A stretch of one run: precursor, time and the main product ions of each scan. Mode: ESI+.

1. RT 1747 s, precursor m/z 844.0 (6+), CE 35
[685.5, 32] [733.1, 16] [741.9, 52] [814.5, 94] [877.8, 19] [895.3, 100] [903.3, 13] [903.9, 21] [923.4, 13] [972.8, 27]
[991.9, 67] [1072.3, 13] [1085.8, 91] [1193.6, 16]

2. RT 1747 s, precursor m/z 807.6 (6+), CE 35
[685.3, 16] [741.9, 39] [759.8, 100] [760.6, 15] [767.2, 14] [840.6, 38] [846.9, 29] [900.0, 21] [903.2, 15] [904.0, 17]
[919.1, 54] [1012.4, 36] [1013.1, 87] [1120.6, 24]

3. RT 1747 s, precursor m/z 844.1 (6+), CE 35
[741.7, 47] [742.3, 19] [814.4, 91] [878.0, 17] [893.2, 14] [895.1, 89] [903.2, 16] [910.5, 22] [951.6, 27] [972.8, 27]
[991.6, 66] [1029.5, 17] [1085.3, 100] [1193.2, 21]

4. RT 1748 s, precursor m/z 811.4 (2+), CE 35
[665.9, 14] [666.6, 19] [679.8, 34] [680.5, 40] [722.6, 22] [736.5, 100] [737.4, 17] [787.9, 8] [788.7, 9] [1065.4, 11]
[1164.5, 20] [1165.5, 17] [1221.5, 10] [1222.6, 8]

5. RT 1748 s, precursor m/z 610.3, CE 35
[174.1, 4] [195.1, 18] [236.1, 10] [365.2, 14] [366.2, 4] [368.2, 11] [397.2, 99] [398.3, 24] [436.2, 11] [448.2, 100]
[449.2, 24] [577.2, 25] [578.3, 8] [592.2, 4]

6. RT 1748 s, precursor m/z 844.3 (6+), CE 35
[685.3, 22] [733.0, 14] [741.9, 46] [814.4, 79] [877.6, 16] [895.2, 100] [903.5, 16] [923.6, 13] [952.2, 16] [972.7, 23]
[991.7, 32] [1085.4, 85] [1123.3, 16] [1193.3, 25]

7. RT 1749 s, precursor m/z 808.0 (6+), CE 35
[685.3, 13] [741.9, 24] [759.8, 58] [767.3, 13] [837.7, 6] [838.6, 7] [840.7, 29] [847.0, 24] [900.1, 19] [903.5, 26]
[919.2, 47] [1012.8, 100] [1013.6, 10] [1120.4, 19]

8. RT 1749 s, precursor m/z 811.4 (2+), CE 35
[666.1, 25] [679.8, 40] [680.5, 40] [722.6, 21] [727.6, 8] [736.6, 100] [737.5, 17] [788.1, 19] [793.1, 7] [1065.4, 8]
[1164.5, 20] [1165.5, 16] [1221.4, 12] [1222.5, 10]

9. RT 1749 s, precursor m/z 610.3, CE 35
[195.1, 18] [224.1, 4] [236.2, 9] [365.2, 15] [366.2, 4] [368.2, 12] [397.2, 96] [398.3, 24] [436.1, 13] [448.2, 100]
[449.2, 26] [577.2, 23] [578.3, 8] [592.3, 4]

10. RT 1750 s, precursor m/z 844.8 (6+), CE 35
[685.4, 22] [741.8, 34] [742.5, 25] [814.6, 80] [878.0, 22] [895.3, 100] [904.0, 16] [923.6, 13] [972.6, 14] [991.8, 43]
[1072.4, 13] [1085.4, 43] [1086.1, 46] [1193.4, 19]

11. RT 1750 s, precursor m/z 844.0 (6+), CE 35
[685.2, 17] [733.1, 19] [741.7, 31] [742.4, 15] [814.5, 95] [877.8, 14] [895.3, 100] [903.7, 24] [910.8, 16] [951.6, 15]
[991.7, 69] [1085.1, 23] [1085.7, 88] [1193.2, 23]

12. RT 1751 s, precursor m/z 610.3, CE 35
[174.1, 3] [195.1, 19] [224.2, 4] [236.1, 10] [365.2, 14] [366.3, 5] [368.2, 11] [397.2, 100] [398.2, 27] [436.1, 13]
[448.2, 98] [449.2, 22] [577.2, 24] [578.3, 9]

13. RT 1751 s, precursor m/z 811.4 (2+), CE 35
[666.0, 26] [680.1, 65] [680.9, 15] [722.7, 21] [727.6, 9] [736.6, 100] [737.4, 18] [788.2, 14] [1065.4, 10] [1066.4, 7]
[1164.4, 21] [1165.4, 15] [1221.6, 9] [1222.5, 8]

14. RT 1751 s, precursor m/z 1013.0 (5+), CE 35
[620.0, 2] [685.2, 8] [724.1, 2] [733.1, 6] [741.8, 15] [894.9, 5] [1085.5, 4] [1193.1, 100] [1194.2, 5] [1195.5, 2]
[1230.7, 8] [1268.5, 2] [1482.6, 4] [1627.5, 2]

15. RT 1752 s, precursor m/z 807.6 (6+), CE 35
[685.3, 15] [732.9, 7] [742.0, 28] [759.9, 73] [767.2, 8] [838.0, 7] [840.6, 24] [842.6, 9] [847.0, 31] [900.1, 17]
[903.5, 22] [919.0, 37] [1012.8, 100] [1120.4, 17]

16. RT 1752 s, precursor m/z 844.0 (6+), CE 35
[685.3, 18] [741.9, 50] [814.4, 100] [877.6, 22] [895.0, 85] [895.7, 28] [903.6, 32] [923.4, 15] [951.7, 24] [972.7, 20]
[991.6, 51] [992.5, 16] [1072.6, 16] [1085.5, 90]

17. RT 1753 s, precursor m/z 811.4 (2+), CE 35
[666.1, 39] [679.7, 54] [680.5, 66] [722.6, 34] [736.3, 94] [737.1, 100] [788.1, 28] [793.5, 14] [1065.4, 15] [1066.4, 10]
[1164.5, 34] [1165.5, 24] [1221.5, 20] [1222.4, 12]

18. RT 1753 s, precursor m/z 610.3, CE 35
[174.2, 3] [195.2, 19] [236.2, 10] [365.2, 15] [366.3, 5] [368.1, 11] [397.2, 100] [398.3, 24] [436.1, 12] [448.2, 99]
[449.3, 22] [577.2, 24] [578.2, 9] [591.3, 3]

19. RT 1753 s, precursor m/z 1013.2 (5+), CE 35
[628.8, 2] [676.3, 3] [685.5, 8] [732.9, 5] [741.9, 15] [742.8, 2] [895.2, 9] [1085.6, 4] [1193.3, 100] [1194.6, 4]
[1230.7, 4] [1231.3, 4] [1268.8, 2] [1482.6, 3]

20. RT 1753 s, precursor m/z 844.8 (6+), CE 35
[733.0, 15] [742.0, 62] [790.8, 13] [814.3, 39] [814.9, 34] [877.7, 14] [895.4, 100] [903.6, 22] [951.8, 16] [972.7, 23]
[991.8, 38] [992.5, 19] [1085.6, 65] [1086.5, 22]

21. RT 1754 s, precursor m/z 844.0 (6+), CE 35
[685.5, 24] [741.9, 41] [814.4, 100] [877.7, 18] [895.1, 90] [903.5, 28] [910.7, 20] [923.4, 14] [951.8, 27] [972.6, 22]
[991.6, 62] [1072.8, 14] [1085.4, 79] [1193.1, 15]

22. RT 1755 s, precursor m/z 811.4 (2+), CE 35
[665.7, 12] [666.4, 17] [680.0, 78] [680.9, 18] [722.4, 9] [723.0, 14] [736.6, 100] [737.4, 19] [788.6, 14] [1065.4, 11]
[1164.5, 21] [1165.5, 16] [1221.4, 10] [1222.5, 13]

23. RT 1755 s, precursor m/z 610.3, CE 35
[195.2, 17] [224.1, 4] [236.1, 10] [365.2, 12] [366.3, 6] [368.2, 12] [397.2, 100] [398.2, 25] [434.2, 3] [436.1, 11]
[448.2, 92] [449.3, 23] [577.2, 23] [578.3, 9]

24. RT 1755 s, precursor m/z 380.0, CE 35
[310.2, 9] [311.2, 32] [312.0, 100]

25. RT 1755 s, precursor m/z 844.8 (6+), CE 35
[685.4, 26] [741.8, 40] [742.5, 20] [814.4, 70] [815.0, 24] [877.7, 27] [894.9, 27] [895.5, 85] [903.5, 21] [991.7, 54]
[992.5, 20] [1085.6, 100] [1086.3, 23] [1193.4, 21]

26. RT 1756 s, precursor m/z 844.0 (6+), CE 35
[685.5, 23] [733.2, 13] [742.1, 53] [814.7, 91] [877.8, 21] [894.9, 15] [895.5, 93] [903.5, 21] [972.8, 20] [991.6, 26]
[992.2, 33] [1072.4, 12] [1085.7, 100] [1193.8, 13]

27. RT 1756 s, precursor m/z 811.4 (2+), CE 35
[665.8, 12] [666.5, 15] [679.8, 38] [680.5, 44] [722.3, 8] [723.0, 11] [736.5, 100] [737.4, 16] [788.1, 15] [1065.4, 10]
[1164.5, 21] [1165.5, 13] [1221.5, 11] [1222.5, 7]

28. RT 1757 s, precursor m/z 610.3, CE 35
[174.1, 4] [195.1, 17] [236.1, 10] [365.2, 15] [366.3, 5] [368.3, 12] [369.3, 3] [397.2, 100] [398.3, 24] [436.1, 14]
[448.2, 97] [449.3, 25] [577.2, 23] [578.3, 9]

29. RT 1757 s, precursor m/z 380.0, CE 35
[310.1, 12] [311.1, 39] [311.9, 100]

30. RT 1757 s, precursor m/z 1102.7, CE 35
[339.1, 10] [485.3, 26] [486.3, 15] [607.2, 7] [608.3, 11] [647.2, 23] [648.3, 21] [665.2, 71] [666.3, 100] [893.4, 8]
[989.3, 9] [1043.8, 12] [1044.5, 18] [1084.5, 48]

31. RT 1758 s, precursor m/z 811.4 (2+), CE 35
[665.8, 12] [666.4, 13] [680.0, 68] [681.0, 10] [722.3, 10] [723.0, 13] [736.6, 100] [737.4, 19] [788.6, 10] [1065.4, 10]
[1066.4, 7] [1164.5, 20] [1165.5, 14] [1221.4, 11]

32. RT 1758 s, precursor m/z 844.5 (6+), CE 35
[685.5, 29] [741.9, 44] [814.5, 94] [877.7, 24] [895.3, 100] [903.5, 21] [923.6, 27] [951.7, 18] [972.9, 38] [991.4, 21]
[992.0, 54] [1085.4, 75] [1086.0, 61] [1193.4, 24]

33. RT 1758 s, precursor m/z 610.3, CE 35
[174.2, 3] [195.1, 16] [224.2, 3] [236.2, 8] [365.2, 13] [366.2, 4] [368.2, 11] [397.2, 93] [398.2, 22] [436.2, 14]
[448.2, 100] [449.2, 21] [577.2, 23] [578.3, 8]

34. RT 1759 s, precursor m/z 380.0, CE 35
[310.0, 10] [311.0, 35] [312.0, 100]

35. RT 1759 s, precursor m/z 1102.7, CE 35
[339.2, 7] [485.3, 24] [486.3, 24] [515.3, 6] [607.3, 9] [608.2, 9] [647.3, 21] [648.4, 25] [665.3, 67] [666.2, 100]
[892.4, 14] [1044.4, 23] [1067.9, 11] [1084.7, 29]

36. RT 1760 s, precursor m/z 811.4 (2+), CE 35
[666.0, 31] [680.1, 92] [681.0, 16] [723.0, 19] [736.3, 59] [736.9, 100] [788.6, 15] [793.2, 11] [1065.5, 12] [1066.5, 10]
[1164.5, 23] [1165.4, 23] [1221.5, 10] [1222.5, 16]

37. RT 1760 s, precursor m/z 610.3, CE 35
[195.2, 17] [236.2, 9] [365.2, 14] [366.2, 5] [368.1, 12] [397.1, 100] [398.2, 22] [434.2, 3] [436.1, 12] [437.2, 3]
[448.2, 96] [449.1, 22] [577.2, 21] [578.2, 9]

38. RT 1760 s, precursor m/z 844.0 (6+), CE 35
[741.7, 31] [742.4, 12] [814.3, 83] [877.6, 20] [894.6, 20] [895.3, 88] [904.0, 13] [923.4, 19] [951.6, 13] [972.8, 26]
[991.6, 49] [1072.1, 14] [1085.5, 100] [1193.2, 29]

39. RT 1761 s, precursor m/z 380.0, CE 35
[310.0, 10] [311.0, 36] [311.9, 100]

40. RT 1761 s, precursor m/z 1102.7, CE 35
[339.1, 9] [372.2, 9] [485.2, 21] [486.2, 25] [607.1, 11] [608.2, 11] [647.3, 24] [648.3, 27] [665.2, 94] [666.2, 100]
[1043.6, 10] [1044.3, 21] [1083.8, 10] [1084.6, 39]

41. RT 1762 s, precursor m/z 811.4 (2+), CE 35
[665.8, 10] [666.5, 19] [680.0, 67] [681.0, 17] [722.3, 8] [723.0, 14] [736.6, 100] [737.4, 16] [788.1, 14] [1065.4, 9]
[1164.4, 17] [1165.4, 20] [1221.5, 10] [1222.5, 8]

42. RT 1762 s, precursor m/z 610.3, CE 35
[174.1, 3] [195.2, 17] [236.1, 9] [365.2, 14] [366.3, 5] [368.2, 14] [397.3, 100] [398.3, 22] [434.2, 3] [436.2, 13]
[448.2, 97] [449.3, 21] [577.2, 25] [578.3, 7]

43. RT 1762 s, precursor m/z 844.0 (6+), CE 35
[685.5, 24] [733.1, 14] [742.0, 48] [790.8, 18] [814.5, 83] [877.7, 25] [895.3, 100] [903.3, 18] [904.1, 14] [972.7, 22]
[987.6, 12] [992.0, 72] [1085.5, 87] [1086.3, 32]

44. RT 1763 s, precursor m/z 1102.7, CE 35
[485.3, 18] [486.2, 26] [487.2, 7] [504.1, 9] [607.3, 8] [608.4, 10] [647.2, 20] [648.3, 29] [665.2, 94] [666.2, 100]
[892.3, 9] [1043.4, 7] [1044.4, 27] [1084.6, 39]

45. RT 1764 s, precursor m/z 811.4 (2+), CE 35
[665.8, 9] [666.5, 11] [680.0, 67] [680.9, 9] [722.6, 16] [736.6, 100] [737.5, 16] [787.8, 8] [788.5, 8] [1065.4, 10]
[1164.5, 16] [1165.4, 13] [1221.6, 10] [1222.6, 8]

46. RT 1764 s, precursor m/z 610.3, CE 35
[195.2, 16] [224.2, 3] [236.2, 8] [365.2, 13] [366.2, 7] [368.1, 11] [397.2, 97] [398.3, 24] [436.2, 10] [448.1, 100]
[449.2, 23] [577.3, 21] [578.3, 7] [592.2, 3]

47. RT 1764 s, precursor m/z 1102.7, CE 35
[339.2, 8] [485.3, 25] [486.2, 22] [487.2, 11] [505.2, 9] [607.2, 8] [608.2, 9] [647.4, 23] [648.4, 21] [665.2, 78]
[666.2, 100] [1043.7, 9] [1044.5, 23] [1084.3, 42]

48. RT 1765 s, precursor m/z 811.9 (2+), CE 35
[666.2, 18] [666.9, 11] [680.2, 59] [681.0, 34] [722.8, 15] [728.1, 10] [736.8, 100] [737.5, 43] [788.6, 21] [1066.4, 10]
[1164.5, 10] [1165.5, 21] [1166.5, 11] [1222.5, 12]

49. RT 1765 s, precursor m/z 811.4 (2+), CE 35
[666.1, 21] [679.8, 31] [680.5, 48] [722.6, 20] [736.6, 100] [737.5, 19] [788.1, 16] [793.0, 8] [1065.4, 9] [1066.4, 8]
[1164.5, 21] [1165.6, 15] [1221.6, 10] [1222.5, 9]

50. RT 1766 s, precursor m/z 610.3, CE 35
[195.2, 18] [224.2, 3] [236.2, 9] [365.3, 13] [366.2, 5] [368.1, 11] [397.2, 93] [398.2, 22] [436.3, 11] [448.2, 100]
[449.1, 22] [577.2, 21] [578.4, 9] [592.2, 4]

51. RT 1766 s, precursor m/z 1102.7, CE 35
[339.2, 7] [485.2, 17] [486.2, 23] [504.3, 7] [607.3, 12] [608.2, 6] [647.2, 24] [648.2, 28] [665.3, 100] [666.2, 99]
[892.4, 12] [971.4, 10] [1044.3, 25] [1084.6, 40]

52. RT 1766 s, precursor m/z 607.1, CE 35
[344.1, 3] [359.1, 100] [363.2, 3] [394.3, 1] [395.3, 31]

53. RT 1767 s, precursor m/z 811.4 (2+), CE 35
[666.1, 21] [679.8, 36] [680.5, 33] [722.6, 15] [727.7, 7] [736.5, 100] [737.4, 13] [788.1, 18] [793.2, 8] [1065.5, 8]
[1164.5, 18] [1165.5, 14] [1221.5, 10] [1222.5, 8]

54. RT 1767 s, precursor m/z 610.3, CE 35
[195.1, 16] [224.2, 3] [236.2, 10] [365.2, 14] [366.2, 4] [368.2, 10] [397.2, 97] [398.2, 23] [434.2, 3] [436.1, 12]
[448.2, 100] [449.2, 21] [577.2, 23] [578.2, 8]

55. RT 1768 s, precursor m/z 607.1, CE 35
[344.1, 3] [359.1, 100] [363.3, 4] [395.2, 35] [575.4, 1]

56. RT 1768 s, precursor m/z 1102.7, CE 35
[339.2, 7] [485.3, 20] [486.2, 19] [487.2, 7] [607.3, 9] [608.4, 9] [647.3, 26] [648.4, 26] [665.2, 86] [666.3, 100]
[893.3, 8] [971.6, 8] [1044.5, 25] [1084.5, 42]

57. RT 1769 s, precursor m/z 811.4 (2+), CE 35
[665.9, 17] [666.5, 22] [679.8, 58] [680.5, 64] [722.6, 24] [736.3, 78] [737.0, 100] [787.8, 11] [788.4, 13] [1065.4, 13]
[1164.5, 30] [1165.5, 22] [1221.5, 16] [1222.5, 12]

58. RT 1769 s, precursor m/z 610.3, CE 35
[174.1, 4] [195.1, 15] [236.2, 10] [365.2, 16] [366.3, 6] [368.1, 13] [369.3, 3] [397.2, 100] [398.2, 24] [436.1, 16]
[448.2, 97] [449.2, 21] [577.3, 21] [578.2, 8]

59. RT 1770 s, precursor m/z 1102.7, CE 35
[339.1, 10] [485.3, 24] [486.3, 23] [607.1, 9] [608.2, 11] [647.2, 21] [648.3, 35] [665.2, 78] [666.2, 100] [892.3, 14]
[893.3, 9] [971.6, 6] [1044.3, 30] [1084.6, 44]

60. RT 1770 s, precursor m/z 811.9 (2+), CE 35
[666.2, 19] [667.0, 13] [680.3, 72] [681.0, 33] [722.8, 18] [736.7, 100] [737.4, 56] [788.3, 12] [789.0, 13] [793.6, 11]
[1164.5, 11] [1165.5, 27] [1166.5, 11] [1222.5, 11]

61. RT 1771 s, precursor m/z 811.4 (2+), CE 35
[666.1, 26] [680.0, 72] [681.0, 15] [722.7, 22] [736.6, 100] [737.4, 23] [787.8, 8] [788.5, 12] [793.3, 9] [1065.4, 10]
[1164.4, 20] [1165.4, 14] [1221.5, 11] [1222.5, 10]

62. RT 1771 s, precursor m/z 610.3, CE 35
[174.1, 3] [195.2, 19] [236.2, 10] [365.2, 15] [366.3, 5] [368.1, 10] [397.2, 96] [398.2, 24] [434.2, 4] [436.1, 14]
[448.2, 100] [449.2, 24] [577.3, 24] [578.3, 8]

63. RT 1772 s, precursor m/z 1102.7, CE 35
[339.1, 11] [485.3, 25] [486.2, 24] [487.2, 8] [607.4, 13] [608.3, 8] [647.3, 27] [648.4, 28] [665.1, 86] [666.3, 100]
[892.2, 12] [1043.9, 16] [1044.5, 27] [1084.6, 34]

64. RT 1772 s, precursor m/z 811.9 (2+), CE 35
[666.2, 17] [680.2, 51] [681.0, 20] [722.8, 12] [728.0, 7] [737.0, 100] [737.9, 7] [788.5, 19] [793.5, 7] [1066.4, 7]
[1164.6, 8] [1165.5, 17] [1166.4, 7] [1222.5, 11]

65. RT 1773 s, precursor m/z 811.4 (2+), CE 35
[666.1, 24] [680.1, 71] [680.9, 10] [722.3, 10] [723.0, 17] [727.6, 6] [736.6, 100] [737.4, 17] [788.1, 16] [1065.4, 10]
[1164.5, 18] [1165.5, 14] [1221.5, 11] [1222.5, 9]

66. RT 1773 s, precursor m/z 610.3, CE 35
[174.1, 4] [195.2, 16] [236.2, 8] [365.2, 15] [366.3, 6] [368.1, 12] [397.2, 98] [398.2, 21] [436.2, 10] [448.2, 100]
[449.2, 22] [577.2, 23] [578.2, 8] [592.2, 3]

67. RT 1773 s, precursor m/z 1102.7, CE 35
[339.2, 11] [485.3, 17] [486.3, 23] [607.3, 8] [647.3, 29] [648.4, 31] [665.2, 100] [666.2, 94] [875.4, 8] [892.5, 9]
[989.3, 8] [1044.3, 25] [1083.5, 10] [1084.5, 35]

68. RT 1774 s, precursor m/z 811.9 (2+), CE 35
[666.0, 11] [666.7, 23] [680.2, 68] [681.0, 33] [723.0, 23] [736.8, 100] [737.5, 46] [788.6, 23] [793.9, 9] [1066.4, 10]
[1164.6, 12] [1165.5, 25] [1166.5, 9] [1222.6, 12]

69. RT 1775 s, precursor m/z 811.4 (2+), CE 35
[665.8, 13] [666.5, 15] [680.1, 74] [681.0, 12] [722.6, 17] [736.6, 100] [737.3, 20] [788.1, 17] [793.1, 7] [1065.4, 10]
[1164.5, 19] [1165.5, 16] [1221.5, 11] [1222.5, 9]

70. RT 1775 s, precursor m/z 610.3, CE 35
[174.2, 4] [195.1, 21] [236.2, 11] [365.2, 13] [366.2, 4] [368.2, 12] [397.2, 98] [398.2, 27] [436.1, 13] [448.2, 100]
[449.3, 26] [577.3, 20] [578.3, 9] [592.3, 3]

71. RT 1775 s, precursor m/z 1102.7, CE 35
[339.1, 10] [485.3, 17] [486.3, 23] [487.2, 6] [607.4, 11] [608.3, 9] [647.2, 21] [648.3, 22] [665.3, 67] [666.3, 100]
[892.4, 12] [893.5, 7] [1044.2, 27] [1084.4, 33]

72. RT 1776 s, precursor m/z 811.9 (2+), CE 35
[666.2, 23] [667.1, 11] [680.2, 68] [681.0, 36] [723.0, 29] [736.7, 100] [737.5, 69] [788.5, 21] [794.0, 13] [1066.4, 13]
[1164.4, 12] [1165.5, 25] [1166.5, 13] [1222.5, 12]

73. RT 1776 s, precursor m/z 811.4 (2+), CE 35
[666.1, 27] [680.1, 71] [681.0, 13] [722.6, 19] [736.6, 100] [737.5, 12] [788.1, 14] [793.1, 8] [1065.4, 10] [1066.4, 7]
[1164.5, 22] [1165.5, 16] [1221.4, 9] [1222.4, 9]

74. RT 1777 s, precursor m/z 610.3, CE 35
[174.2, 3] [195.1, 17] [236.2, 8] [365.2, 14] [366.3, 5] [368.2, 13] [397.2, 100] [398.2, 25] [436.1, 12] [448.2, 95]
[449.3, 23] [577.2, 22] [578.3, 8] [592.1, 3]

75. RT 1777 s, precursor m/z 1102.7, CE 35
[339.3, 8] [485.4, 18] [486.3, 16] [607.4, 11] [608.3, 10] [647.2, 19] [648.4, 20] [665.2, 91] [666.1, 100] [892.4, 11]
[893.3, 6] [1044.4, 31] [1083.9, 9] [1084.6, 29]

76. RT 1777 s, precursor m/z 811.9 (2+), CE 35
[666.2, 19] [666.9, 12] [680.2, 68] [681.0, 25] [722.8, 16] [723.5, 9] [736.8, 100] [737.5, 35] [788.3, 15] [793.6, 11]
[1164.6, 12] [1165.5, 22] [1166.4, 11] [1222.5, 14]

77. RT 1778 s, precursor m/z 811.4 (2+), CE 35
[666.1, 21] [680.1, 60] [680.9, 16] [722.5, 9] [723.2, 14] [727.7, 7] [736.7, 100] [737.5, 24] [788.1, 18] [793.5, 9]
[1066.5, 8] [1164.4, 14] [1165.5, 18] [1222.5, 12]

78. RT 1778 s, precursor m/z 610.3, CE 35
[174.2, 3] [195.2, 17] [236.2, 10] [365.2, 14] [366.2, 3] [368.1, 11] [397.2, 100] [398.3, 25] [436.1, 14] [448.2, 95]
[449.2, 23] [577.2, 22] [578.2, 8] [592.2, 3]

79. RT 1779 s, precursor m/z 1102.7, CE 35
[339.2, 10] [485.3, 13] [486.3, 23] [607.3, 13] [608.3, 9] [647.2, 23] [648.3, 24] [665.2, 80] [666.2, 100] [892.3, 16]
[893.3, 10] [970.9, 6] [1044.3, 40] [1084.6, 40]

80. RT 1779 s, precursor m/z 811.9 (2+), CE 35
[666.2, 16] [667.0, 8] [680.2, 52] [681.0, 23] [722.7, 11] [723.5, 8] [736.3, 9] [737.1, 100] [788.3, 10] [789.0, 9]
[793.7, 8] [1165.5, 17] [1166.5, 9] [1222.5, 9]

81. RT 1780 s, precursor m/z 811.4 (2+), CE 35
[666.1, 34] [679.7, 47] [680.5, 67] [722.6, 31] [736.2, 70] [737.0, 100] [788.1, 25] [789.0, 8] [1065.4, 12] [1066.4, 10]
[1164.4, 29] [1165.5, 20] [1221.5, 15] [1222.5, 13]

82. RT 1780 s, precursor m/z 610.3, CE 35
[195.2, 16] [224.2, 3] [236.2, 8] [336.1, 3] [365.2, 12] [366.2, 5] [368.2, 10] [397.2, 100] [398.2, 21] [436.2, 9]
[448.2, 94] [449.3, 20] [577.2, 21] [578.2, 7]

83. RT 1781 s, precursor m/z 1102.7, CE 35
[485.3, 18] [486.3, 21] [504.2, 9] [607.2, 12] [608.3, 9] [647.4, 19] [648.4, 26] [665.2, 85] [666.3, 100] [892.4, 9]
[989.4, 9] [1044.3, 25] [1084.0, 11] [1084.6, 29]

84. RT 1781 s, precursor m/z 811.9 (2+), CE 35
[666.2, 23] [667.0, 10] [679.8, 11] [680.5, 80] [723.0, 25] [736.8, 100] [737.5, 40] [788.3, 16] [789.1, 9] [793.6, 12]
[1066.4, 9] [1164.7, 13] [1165.6, 21] [1222.5, 13]

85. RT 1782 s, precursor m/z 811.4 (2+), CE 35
[665.8, 11] [666.6, 16] [680.1, 79] [681.0, 16] [723.0, 14] [736.6, 100] [737.4, 23] [787.8, 10] [788.5, 10] [793.6, 10]
[1164.5, 19] [1165.4, 18] [1221.5, 10] [1222.5, 11]

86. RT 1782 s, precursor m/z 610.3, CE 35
[174.1, 4] [195.1, 18] [236.1, 10] [365.2, 15] [366.3, 4] [368.2, 11] [397.2, 100] [398.2, 25] [436.1, 11] [448.2, 100]
[449.3, 24] [577.2, 22] [578.2, 11] [591.2, 3]

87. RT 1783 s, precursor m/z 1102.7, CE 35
[339.2, 9] [485.3, 22] [486.3, 22] [487.3, 8] [607.2, 15] [608.2, 8] [647.2, 19] [648.3, 23] [665.3, 74] [666.3, 100]
[892.4, 11] [1044.4, 31] [1084.1, 19] [1084.7, 20]

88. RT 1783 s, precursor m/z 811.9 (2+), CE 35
[666.0, 10] [666.6, 22] [680.2, 67] [681.0, 37] [723.1, 30] [736.7, 100] [737.5, 59] [788.5, 21] [1066.5, 10] [1164.6, 12]
[1165.5, 28] [1166.5, 13] [1222.5, 12] [1223.5, 9]

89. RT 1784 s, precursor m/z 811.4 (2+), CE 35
[665.8, 12] [666.5, 16] [680.1, 68] [680.9, 10] [722.6, 17] [727.8, 8] [736.6, 100] [737.4, 20] [788.1, 19] [1065.4, 9]
[1164.5, 20] [1165.5, 17] [1221.5, 10] [1222.5, 8]

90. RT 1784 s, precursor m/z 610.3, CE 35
[174.1, 3] [195.1, 17] [236.1, 10] [365.2, 13] [366.2, 5] [368.1, 12] [397.2, 93] [398.2, 24] [436.2, 12] [448.2, 100]
[449.2, 23] [577.3, 22] [578.3, 9] [592.3, 3]

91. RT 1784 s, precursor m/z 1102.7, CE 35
[339.2, 9] [485.2, 16] [486.2, 21] [607.3, 10] [608.3, 8] [647.2, 30] [648.3, 41] [665.2, 86] [666.3, 100] [893.5, 8]
[971.4, 7] [1044.4, 24] [1083.7, 9] [1084.6, 35]

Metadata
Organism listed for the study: Spinacia oleracea
Instrument: LTQ-FT (Thermo Fisher Scientific)
This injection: cultivar: Kanaji; tissue: leaf; treatment: normal film
Repository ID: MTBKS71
